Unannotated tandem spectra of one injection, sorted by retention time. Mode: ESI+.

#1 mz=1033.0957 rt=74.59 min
abundant (over 25%)	731.947, 999.861, 1015.337, 1016.227
less abundant (5 to 25%)	732.841, 733.971, 759.946, 777.076, 970.069, 972.923, 977.219, 984.061, 998.295, 1000.977

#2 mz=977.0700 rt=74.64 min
abundant (over 25%)	959.251, 960.189
less abundant (5 to 25%)	651.829, 677.860, 941.244, 942.191, 958.248
low abundance (up to 5%)	609.734, 679.845, 899.924, 917.131, 921.984, 924.309, 961.031

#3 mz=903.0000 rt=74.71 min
abundant (over 25%)	603.702, 885.271, 886.132
less abundant (5 to 25%)	590.766, 594.789, 647.826, 665.994, 667.019, 884.294
low abundance (up to 5%)	605.665, 843.031, 845.057, 867.512, 886.932

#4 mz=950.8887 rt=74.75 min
abundant (over 25%)	651.743, 677.769, 932.397, 933.193, 934.062
less abundant (5 to 25%)	551.560, 663.793, 691.914, 820.207, 834.203, 891.434, 893.252, 915.653, 922.151

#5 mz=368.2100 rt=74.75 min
abundant (over 25%)	132.138
low abundance (up to 5%)	95.086, 109.101, 145.102

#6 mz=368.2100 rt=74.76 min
abundant (over 25%)	132.061
less abundant (5 to 25%)	308.280, 350.336, 351.296
low abundance (up to 5%)	170.198, 212.163, 280.193, 305.119, 307.208, 310.236, 323.654, 332.299, 333.387, 349.316

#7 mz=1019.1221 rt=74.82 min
abundant (over 25%)	1001.247
less abundant (5 to 25%)	983.328, 984.289, 1002.157
low abundance (up to 5%)	605.756, 661.835, 717.931, 745.932, 956.290, 959.089, 963.152, 964.176, 970.329, 1009.863

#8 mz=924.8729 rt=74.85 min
abundant (over 25%)	906.141, 907.139, 908.067
less abundant (5 to 25%)	625.622, 629.764, 651.892, 662.766, 741.786, 865.035, 865.955, 867.094, 868.032, 890.044, 893.048

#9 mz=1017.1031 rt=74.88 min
abundant (over 25%)	982.318, 999.227, 1000.234
less abundant (5 to 25%)	564.715, 716.864, 873.954, 933.208, 941.249, 956.925, 962.008, 964.201, 972.213, 981.134, 998.539

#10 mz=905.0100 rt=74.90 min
abundant (over 25%)	886.367, 887.308, 888.192
less abundant (5 to 25%)	591.922, 603.775, 605.710, 647.878, 648.859, 847.068
low abundance (up to 5%)	590.842, 604.763, 631.818, 845.026, 869.052

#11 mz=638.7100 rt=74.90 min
abundant (over 25%)	325.366, 353.397, 638.708
less abundant (5 to 25%)	324.362, 326.369, 352.393, 354.400, 619.694, 620.698
low abundance (up to 5%)	328.357, 329.360, 356.387, 357.392, 381.429

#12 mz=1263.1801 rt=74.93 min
abundant (over 25%)	1245.709, 1246.413
less abundant (5 to 25%)	681.815, 687.774, 818.094, 954.192, 1244.703, 1247.135
low abundance (up to 5%)	823.883, 986.228, 1164.367, 1203.477, 1217.556, 1227.600

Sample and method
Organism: Homo sapiens
Instrument: LTQ Orbitrap Velos
Time: 0 h
Material: primary human airway epithelial cells
Method: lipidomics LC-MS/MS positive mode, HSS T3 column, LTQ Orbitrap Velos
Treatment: icMERS-CoV infection
Project: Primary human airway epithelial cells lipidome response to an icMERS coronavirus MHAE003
